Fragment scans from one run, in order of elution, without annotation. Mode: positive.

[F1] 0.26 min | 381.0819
strong (>30%): 381.081
weak (<5%): 203.051 277.077 116.072 201.020 173.993 287.074 192.053 233.058 188.982

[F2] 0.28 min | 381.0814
strong (>30%): 381.082
medium (5-30%): 213.064
weak (<5%): 174.074 256.063 202.919 325.080 220.044 310.080 76.020 147.070

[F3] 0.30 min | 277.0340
strong (>30%): 277.034
medium (5-30%): 157.026 160.097 192.027 132.970 186.972 120.959 213.082 203.056 128.069

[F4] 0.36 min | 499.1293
strong (>30%): 261.059
medium (5-30%): 262.065 243.048 286.057 116.067 296.057 460.919 321.024 468.976 185.934

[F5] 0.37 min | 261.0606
strong (>30%): 261.058
medium (5-30%): 190.976 243.050 147.993 203.048 183.014 143.003

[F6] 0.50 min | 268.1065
strong (>30%): 136.062 268.107
medium (5-30%): 119.034 129.024 97.030 181.018 84.959 117.057 241.960 182.975

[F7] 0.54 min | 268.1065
strong (>30%): 136.062 268.107
medium (5-30%): 137.067 242.022
weak (<5%): 127.038 251.978

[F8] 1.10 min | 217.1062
strong (>30%): 217.106
medium (5-30%): 176.974 99.043 206.013 133.927
weak (<5%): 109.063 211.063 125.004

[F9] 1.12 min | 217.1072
strong (>30%): 217.106
medium (5-30%): 168.999 145.054 177.062 195.044 133.928 135.828

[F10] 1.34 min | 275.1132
strong (>30%): 275.110
medium (5-30%): 246.022 272.997 112.074 235.046 227.959
weak (<5%): 215.068

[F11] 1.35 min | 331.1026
strong (>30%): 287.109 203.073 247.967 245.098 187.153 280.050 249.126 308.943 158.997 227.922

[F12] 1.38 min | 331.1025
strong (>30%): 331.102
medium (5-30%): 308.888 285.040 310.141 294.977 235.013 287.120 203.139 177.056 158.972

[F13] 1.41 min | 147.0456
strong (>30%): 147.044
medium (5-30%): 91.051 130.054 118.946 119.050
weak (<5%): 138.007 107.049

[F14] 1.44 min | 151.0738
strong (>30%): 151.072
medium (5-30%): 108.014 145.108 129.077 148.015 144.000 139.055 81.068 124.936
weak (<5%): 145.931

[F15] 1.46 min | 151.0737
strong (>30%): 151.074
medium (5-30%): 107.039 126.013 116.020 106.978 83.974
weak (<5%): 132.947

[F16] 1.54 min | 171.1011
strong (>30%): 171.099
medium (5-30%): 153.091 84.960 85.063 131.974

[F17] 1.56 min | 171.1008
strong (>30%): 171.099
medium (5-30%): 143.996 150.017 148.015 98.019 129.012 156.030 152.935 147.044
weak (<5%): 101.058

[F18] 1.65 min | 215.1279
strong (>30%): 215.128
medium (5-30%): 193.019 134.072
weak (<5%): 159.989 200.002

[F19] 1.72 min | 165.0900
strong (>30%): 165.092
medium (5-30%): 143.999 147.043 102.972 129.014 143.034 157.052 148.042 151.020 153.066

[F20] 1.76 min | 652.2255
strong (>30%): 652.222
medium (5-30%): 331.113 400.146 203.066 401.144 264.111 396.864 431.113 502.227 504.184

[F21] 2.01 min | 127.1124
strong (>30%): 127.114 109.101
medium (5-30%): 84.960 110.106

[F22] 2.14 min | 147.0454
strong (>30%): 147.046
medium (5-30%): 119.049 91.053
weak (<5%): 134.173 126.028 131.034 141.094 128.114 141.961 85.063

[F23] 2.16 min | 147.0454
strong (>30%): 147.044 119.049
medium (5-30%): 119.005 83.050 91.056
weak (<5%): 97.990 142.029

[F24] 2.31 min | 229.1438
strong (>30%): 229.144
medium (5-30%): 186.958 204.965 151.040 142.000
weak (<5%): 127.013

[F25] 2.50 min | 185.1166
strong (>30%): 185.116
medium (5-30%): 141.957 177.055 123.958 180.033 132.008 181.955 97.990 134.013 164.115

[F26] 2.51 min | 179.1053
strong (>30%): 179.105
medium (5-30%): 167.066 158.049 166.973 133.975 84.968 176.999 155.068 151.099 107.086

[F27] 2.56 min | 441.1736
strong (>30%): 441.176
medium (5-30%): 289.056 398.171 314.260 397.192 404.068 252.100 278.902 416.916 318.094

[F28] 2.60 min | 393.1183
strong (>30%): 393.122
medium (5-30%): 273.012 349.125 299.114 261.035 308.321 90.971 326.073 167.091 272.978

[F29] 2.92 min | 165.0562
strong (>30%): 147.045 165.056
medium (5-30%): 119.049 148.050 143.996
weak (<5%): 84.961 119.027 120.048

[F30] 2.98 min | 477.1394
strong (>30%): 477.141 433.147
medium (5-30%): 391.134 147.044 151.037 317.145 435.171 429.109 285.018 213.184

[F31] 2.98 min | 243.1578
strong (>30%): 243.156
medium (5-30%): 157.984 174.990 201.012 200.975 207.007 209.164

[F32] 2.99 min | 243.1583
strong (>30%): 243.159
medium (5-30%): 134.074 120.954 163.038 220.030 216.987 167.026

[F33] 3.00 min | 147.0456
strong (>30%): 147.044
medium (5-30%): 119.051 128.951 77.009

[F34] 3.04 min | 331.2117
strong (>30%): 331.211
medium (5-30%): 329.193
weak (<5%): 276.169 207.920 288.945 196.992 225.014 329.133 163.153 293.078

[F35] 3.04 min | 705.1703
strong (>30%): 147.045
medium (5-30%): 115.040 148.049 213.096 335.085 293.081 424.260 166.064 359.995 203.002

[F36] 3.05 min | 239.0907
strong (>30%): 239.092
medium (5-30%): 177.055 219.025 102.089 133.059 147.053 157.094
weak (<5%): 237.056 109.109 138.135

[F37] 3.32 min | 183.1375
strong (>30%): 183.137
medium (5-30%): 159.969 141.960 165.106
weak (<5%): 172.043 89.942 105.036 131.975 140.952 177.058

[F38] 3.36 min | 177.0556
strong (>30%): 177.057
medium (5-30%): 121.068 153.061 113.867 166.042 137.005 130.053 164.039 119.051 158.963

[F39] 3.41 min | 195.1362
strong (>30%): 195.138
medium (5-30%): 176.052 177.970 177.109 153.947 193.078 161.036 174.089 137.098 173.058

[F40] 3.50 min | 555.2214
strong (>30%): 555.225
medium (5-30%): 537.216 381.172 451.210 511.233 441.186 433.204 169.106 493.209 398.205

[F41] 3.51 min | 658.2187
strong (>30%): 635.209 589.210 485.189 617.184
medium (5-30%): 325.116 347.099 431.154 636.202 459.183 345.192

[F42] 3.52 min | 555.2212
strong (>30%): 555.224
medium (5-30%): 511.231 441.196 460.195 249.078 433.196 459.206 381.169 451.202 95.054

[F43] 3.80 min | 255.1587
strong (>30%): 255.160
medium (5-30%): 184.978 98.985 170.960 153.096 196.958 231.943

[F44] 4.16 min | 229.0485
strong (>30%): 229.050
medium (5-30%): 205.004 175.148 181.963 162.010
weak (<5%): 190.950 149.144 207.060

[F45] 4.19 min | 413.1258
strong (>30%): 207.067
medium (5-30%): 208.070 220.991 392.000 360.216 164.047 147.038 370.977 351.976 148.053

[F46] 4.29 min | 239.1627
strong (>30%): 239.163
medium (5-30%): 205.920 163.118
weak (<5%): 180.998 192.025 232.161 180.112 198.953 130.051 223.979

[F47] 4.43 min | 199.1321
strong (>30%): 81.031
medium (5-30%): 139.072 163.119 189.012 157.029 199.133 125.985 158.967 176.026 152.042

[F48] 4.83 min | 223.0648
strong (>30%): 223.065
medium (5-30%): 207.032 209.011 161.043 165.037 157.947 176.977 193.139 96.087 178.999

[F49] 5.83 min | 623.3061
strong (>30%): 323.148
medium (5-30%): 621.427 324.149 621.374 398.194 517.009 315.918 441.805 389.255 397.898

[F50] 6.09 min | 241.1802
strong (>30%): 81.031 241.179
medium (5-30%): 215.026 158.015 183.134 142.064 153.092 139.076 184.144 236.063

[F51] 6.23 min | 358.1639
strong (>30%): 358.168
medium (5-30%): 156.038 293.056 317.183 228.053 139.026 310.060 128.025 161.131 230.942

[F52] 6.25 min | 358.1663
strong (>30%): 358.168
medium (5-30%): 277.140
weak (<5%): 261.039 81.067 156.030 321.141 228.951 278.143 228.062 298.150

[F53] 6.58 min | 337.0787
strong (>30%): 337.077
medium (5-30%): 317.102 267.925 234.934 257.043 147.045 307.845 307.935 321.006 152.012

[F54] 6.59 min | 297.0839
strong (>30%): 283.035 281.055 266.999 225.045 265.023 282.052
medium (5-30%): 205.015 285.020 173.011 210.002

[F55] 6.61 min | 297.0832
strong (>30%): 225.045 283.028 266.998 268.004 281.054 297.082 248.992 265.021
medium (5-30%): 267.030 258.978

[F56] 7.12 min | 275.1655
strong (>30%): 275.165
medium (5-30%): 273.102 213.133 211.021 167.095
weak (<5%): 204.020 183.044

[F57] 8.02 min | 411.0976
strong (>30%): 411.100
medium (5-30%): 398.088
weak (<5%): 361.901 382.733 377.717 409.165 264.035 319.174 125.031 300.045

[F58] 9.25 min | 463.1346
strong (>30%): 299.065 223.067 225.044
medium (5-30%): 167.057 300.057 281.050 227.040 301.067 355.073 336.226

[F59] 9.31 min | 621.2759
strong (>30%): 621.275
medium (5-30%): 521.252 593.280 419.184 548.236 503.245 415.161 594.301 519.229
weak (<5%): 318.071

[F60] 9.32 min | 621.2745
strong (>30%): 621.271
medium (5-30%): 593.275 447.213 548.234 549.247
weak (<5%): 519.242 325.166 389.178 547.245 329.924

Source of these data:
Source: Citrus medica
Instrument: maXis 4G
Sample: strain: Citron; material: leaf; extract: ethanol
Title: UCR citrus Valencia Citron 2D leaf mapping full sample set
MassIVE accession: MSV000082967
